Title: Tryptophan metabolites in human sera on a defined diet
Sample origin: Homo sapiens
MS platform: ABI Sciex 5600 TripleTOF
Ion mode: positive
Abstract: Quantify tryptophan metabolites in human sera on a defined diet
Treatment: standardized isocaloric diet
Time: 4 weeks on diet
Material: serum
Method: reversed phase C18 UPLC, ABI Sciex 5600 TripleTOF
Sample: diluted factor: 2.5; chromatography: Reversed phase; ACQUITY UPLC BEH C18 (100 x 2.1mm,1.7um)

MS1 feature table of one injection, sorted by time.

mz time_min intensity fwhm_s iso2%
337.823 16.48 1.5e2 30 -
255.259 16.48 1.5e2 9 -
215.149 16.48 1.4e2 32 -
315.295 16.48 1.4e2 39 -
461.385 16.48 1.4e2 25 -
309.243 16.48 1.4e2 18 -
270.309 16.48 1.3e2 34 -
291.267 16.48 1.2e2 23 -
297.200 16.48 1.2e2 14 -
97.109 16.48 1.1e2 23 -
372.282 16.48 1.1e2 14 -
123.091 16.48 1.1e2 23 -
301.179 16.48 1.0e2 9 -
213.132 16.48 1.0e2 14 -
311.185 16.48 1.0e2 55 -
84.966 16.48 9.4e1 41 -
442.362 16.48 8.9e1 18 -
409.431 16.48 8.6e1 28 -
225.207 16.48 8.5e1 46 -
335.259 16.52 1.4e2 21 -
273.200 16.52 1.2e2 44 -
136.074 16.52 1.2e2 48 -
398.337 16.52 1.2e2 34 -
240.222 16.52 9.0e1 18 -
327.117 16.52 6.9e1 21 -
84.003 16.52 6.8e1 41 -
329.228 16.52 6.8e1 25 -
405.422 16.56 2.6e2 30 -
433.380 16.56 2.5e2 21 -
483.426 16.56 2.3e2 11 -
266.202 16.56 1.8e2 34 -
351.338 16.56 1.6e2 28 -
251.154 16.56 6.7e1 18 -
244.217 16.60 5.5e2 9 -
482.464 16.60 3.8e2 21 -
250.205 16.60 3.5e2 21 -
377.369 16.60 2.6e2 18 -
311.292 16.60 2.3e2 25 -
345.323 16.60 2.1e2 28 -
211.192 16.60 2.0e2 9 -
123.109 16.60 1.6e2 41 -
283.208 16.60 1.6e2 34 -
321.352 16.60 1.5e2 21 -
91.061 16.60 1.3e2 80 -
407.322 16.60 1.2e2 21 -
405.879 16.60 1.1e2 32 -
477.412 16.60 1.0e2 30 -
90.514 16.60 1.0e2 37 -
195.141 16.60 9.9e1 21 -
371.863 16.60 9.9e1 53 -
94.072 16.60 7.2e1 28 -
275.219 16.60 7.2e1 18 -
53.847 16.60 6.4e1 64 -
96.968 16.60 5.5e1 25 -
261.251 16.64 8.2e2 9 -
491.431 16.64 7.4e2 18 -
467.430 16.64 5.3e2 12 -
485.444 16.64 4.2e2 14 -
323.232 16.64 4.1e2 9 -
243.237 16.64 3.4e2 12 -
438.432 16.64 2.9e2 9 -
395.414 16.64 2.5e2 64 -
433.422 16.64 2.4e2 30 -
123.127 16.64 1.9e2 12 -
395.324 16.64 1.6e2 18 -
137.145 16.64 1.4e2 14 -
313.177 16.64 1.4e2 48 -
197.175 16.64 1.0e2 16 -
432.405 16.64 9.6e1 16 -
493.401 16.64 7.2e1 25 -
328.302 16.68 7.6e2 16 -
257.202 16.68 6.0e2 12 -
427.297 16.68 3.6e2 23 47
352.258 16.68 3.2e2 16 -
227.225 16.68 2.9e2 9 -
136.125 16.68 2.1e2 46 -
379.362 16.68 1.7e2 64 -
130.062 16.68 1.4e2 90 -
239.115 16.68 1.1e2 57 -
100.965 16.68 1.0e2 69 -
189.182 16.68 9.5e1 25 -
103.964 16.68 9.0e1 32 -
143.972 16.68 9.0e1 37 -
339.307 16.68 8.7e1 18 -
187.079 16.68 7.3e1 28 -
185.135 16.68 6.9e1 32 -
357.293 16.71 4.9e2 14 -
474.525 16.71 4.7e2 16 -
475.529 16.71 2.9e2 14 -
236.263 16.71 1.9e2 14 -
439.434 16.71 1.4e2 14 -
393.255 16.71 1.3e2 48 -
366.367 16.71 1.2e2 14 -
421.407 16.75 3.2e2 16 -
366.281 16.75 1.8e2 14 -
235.194 16.75 1.0e2 85 -
234.115 16.75 9.7e1 18 -
473.379 16.75 9.6e1 25 -
358.344 16.75 8.2e1 16 -
476.436 16.75 7.1e1 34 -
389.388 16.79 3.9e2 9 -
408.406 16.79 2.6e2 16 -
495.468 16.79 1.0e2 23 -
365.310 16.79 9.7e1 21 -
220.134 16.83 1.0e2 23 -
451.395 16.87 1.0e2 14 -
489.417 16.91 8.1e2 39 -
371.359 16.91 7.8e2 57 -
340.255 16.91 7.7e2 7 -
281.279 16.91 7.7e2 32 -
355.330 16.91 6.9e2 14 -
479.390 16.91 5.7e2 9 -
283.294 16.91 5.7e2 18 -
459.368 16.91 5.6e2 9 -
416.326 16.91 5.1e2 25 -
135.129 16.91 4.4e2 9 -
430.431 16.91 4.4e2 14 -
207.196 16.91 4.3e2 14 -
417.425 16.91 4.3e2 28 -
263.263 16.91 4.3e2 21 -
259.225 16.91 4.2e2 16 -
357.321 16.91 4.2e2 16 -
435.401 16.91 3.8e2 28 -
251.228 16.91 2.9e2 14 -
336.170 16.91 2.9e2 9 -
109.111 16.91 2.7e2 14 -
164.160 16.91 1.5e2 122 -
357.190 16.91 1.5e2 34 -
99.977 16.91 1.2e2 108 -
369.233 16.94 1.6e2 14 -
367.344 16.94 1.6e2 25 -
417.382 16.94 8.8e1 25 -
480.400 16.94 7.8e1 28 -
323.185 16.98 8.4e1 21 -
473.418 17.02 5.2e2 16 -
475.436 17.02 2.2e2 14 -
468.438 17.02 1.3e2 21 -
383.413 17.02 9.9e1 21 -
396.418 17.02 6.9e1 11 -
253.244 17.02 5.9e1 11 -
108.089 17.06 4.1e2 23 -
223.193 17.06 2.6e2 14 -
356.333 17.06 1.5e2 14 -
355.829 17.06 1.4e2 41 -
381.359 17.06 1.1e2 14 -
121.039 17.06 9.1e1 18 -
279.124 17.06 8.3e1 30 -
355.153 17.06 7.6e1 18 -
350.336 17.10 5.4e2 18 -
429.293 17.10 5.1e2 25 -
451.433 17.10 5.1e2 18 -
337.207 17.10 4.8e2 21 -
356.252 17.10 4.5e2 7 -
399.815 17.10 4.5e2 23 -
373.316 17.10 4.0e2 11 -
412.322 17.10 4.0e2 11 -
277.250 17.10 3.5e2 11 -
339.201 17.10 3.2e2 16 -
341.133 17.10 3.1e2 9 -
364.354 17.10 2.9e2 9 -
412.006 17.10 2.8e2 16 -
487.359 17.10 2.8e2 11 -
424.327 17.10 2.7e2 18 -
332.156 17.10 2.6e2 11 -
305.192 17.10 2.6e2 34 -
445.421 17.10 2.5e2 21 -
488.402 17.10 2.3e2 21 -
425.332 17.10 2.2e2 21 -
444.391 17.10 2.2e2 11 -
357.845 17.10 2.1e2 9 -
299.257 17.10 2.1e2 18 -
405.380 17.10 2.1e2 32 -
359.339 17.10 1.8e2 46 -
317.142 17.10 1.8e2 16 -
297.277 17.10 1.7e2 21 -
374.244 17.10 1.7e2 11 -
402.816 17.10 1.6e2 16 -
372.363 17.10 1.6e2 23 -
363.334 17.10 1.6e2 16 -
492.398 17.10 1.5e2 16 -
220.136 17.10 1.4e2 21 -
311.181 17.10 1.4e2 18 -
434.420 17.10 1.3e2 25 -
403.824 17.10 1.2e2 21 -
371.862 17.10 1.1e2 11 -
386.354 17.10 1.1e2 18 -
406.799 17.10 9.3e1 18 -
418.425 17.10 9.1e1 11 -
355.111 17.10 7.7e1 18 -
457.347 17.10 5.9e1 21 -
173.096 17.14 1.9e2 28 -
475.394 17.14 1.7e2 21 -
342.319 17.14 1.7e2 18 -
408.302 17.14 1.4e2 21 -
291.302 17.14 1.1e2 18 -
352.293 17.14 9.8e1 14 -
407.305 17.14 9.7e1 11 -
249.213 17.14 9.5e1 23 -
199.114 17.14 8.3e1 30 -
115.103 17.14 5.6e1 23 -
